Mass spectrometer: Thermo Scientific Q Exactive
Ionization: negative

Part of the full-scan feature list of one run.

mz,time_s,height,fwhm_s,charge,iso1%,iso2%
135.045,588,1.0e5,6,-,-,-
229.012,588,7.9e4,11,-,-,-
119.077,589,2.5e5,12,-,-,-
141.071,589,8.6e4,14,-,-,-
235.046,589,8.0e4,12,-,-,-
156.998,590,9.2e4,3,-,-,-
78.959,592,3.1e5,13,-,-,-
118.993,592,2.6e5,9,-,-,-
148.906,592,1.4e5,8,-,-,-
135.045,592,1.0e5,4,-,-,-
188.957,592,5.9e4,11,-,-,-
111.009,593,2.9e5,18,-,-,-
193.024,593,6.8e4,13,-,-,-
266.900,593,5.4e4,8,-,-,-
247.057,594,8.1e4,8,-,-,-
294.993,594,7.8e4,15,-,-,-
148.906,595,1.6e5,5,-,-,-
115.921,596,1.2e5,16,-,-,-
156.998,596,1.0e5,8,-,-,-
505.978,597,2.1e5,7,-,-,-
252.987,597,5.1e4,6,-,-,-
161.913,598,4.8e5,15,-,-,-
99.926,598,3.8e5,21,-,-,-
119.076,598,2.4e5,5,-,-,-
160.935,598,1.5e5,16,-,-,-
272.883,598,1.2e5,15,-,-,-
275.088,598,6.5e4,6,-,-,-
252.486,598,4.8e5,7,-,-,-
236.953,598,3.1e5,16,-,-,-
159.939,598,1.3e5,16,-,-,-
192.911,598,1.0e5,16,-,-,-
196.976,598,4.6e4,12,-,-,-
117.929,599,3.9e5,18,1,8,-
195.906,599,2.6e5,16,1,11,-
148.906,599,1.4e5,2,-,-,-
118.927,599,1.1e5,16,-,-,-
137.892,599,4.8e4,15,-,-,-
118.993,599,2.4e5,7,-,-,-
114.934,599,2.0e5,18,-,-,-
425.081,599,1.0e5,15,-,-,-
136.892,600,3.5e5,17,-,-,-
135.895,600,1.4e5,15,-,-,-
140.964,601,8.2e4,14,-,-,-
162.914,601,5.2e4,13,-,-,-
119.076,601,2.0e5,4,-,-,-
132.900,601,6.0e4,16,-,-,-
322.044,602,6.3e4,11,-,-,-
338.066,603,8.2e4,8,-,-,-
136.863,604,4.8e4,5,-,-,-
156.998,604,1.1e5,7,-,-,-
119.077,605,2.3e5,6,-,-,-
105.955,605,2.1e5,27,-,-,-
148.906,605,1.4e5,5,-,-,-
135.045,605,1.1e5,19,-,-,-
141.070,606,8.2e4,21,-,-,-
206.967,606,6.7e4,21,-,-,-
148.952,606,5.6e4,258,-,-,-
166.016,607,7.1e4,197,-,-,-
204.970,607,8.1e4,50,-,-,-
289.033,607,6.9e4,10,-,-,-
118.993,608,2.4e5,4,-,-,-
148.906,608,1.3e5,7,-,-,-
156.998,608,1.0e5,12,-,-,-
96.976,608,1.0e5,57,-,-,-
140.963,608,8.3e4,6,-,-,-
98.972,609,4.9e4,42,-,-,-
182.989,610,4.7e4,52,-,-,-
362.051,611,1.1e5,13,-,-,-
119.077,613,2.3e5,8,-,-,-
141.071,613,7.6e4,5,-,-,-
246.981,613,5.2e4,52,-,-,-
140.963,614,7.6e4,5,-,-,-
207.945,616,5.7e4,50,-,-,-
143.991,616,1.9e5,54,-,-,-
181.009,616,1.8e5,53,-,-,-
289.115,616,6.1e4,12,-,-,-
141.071,617,7.9e4,8,-,-,-
157.976,617,5.7e4,53,-,-,-
136.863,618,6.2e4,21,-,-,-
145.971,618,5.5e4,29,-,-,-
144.975,618,4.9e4,26,-,-,-
235.953,618,3.0e5,52,-,-,-
172.958,618,1.3e5,65,-,-,-
278.000,618,8.6e4,53,-,-,-
162.960,619,9.2e4,33,-,-,-
148.906,619,1.5e5,15,-,-,-
134.866,619,9.6e4,26,-,-,-
119.076,620,2.1e5,8,-,-,-
118.993,620,1.7e5,4,-,-,-
188.939,620,5.5e4,28,-,-,-
101.981,621,8.6e4,53,-,-,-
105.955,621,2.0e5,5,-,-,-
118.993,623,2.4e5,14,-,-,-
140.963,623,8.3e4,7,-,-,-
95.980,623,6.9e4,86,-,-,-
260.975,624,5.7e4,9,-,-,-
181.947,626,1.8e5,7,-,-,-
294.993,626,1.3e5,4,-,-,-
111.009,627,4.6e5,7,1,6,-
105.955,627,1.6e5,3,-,-,-
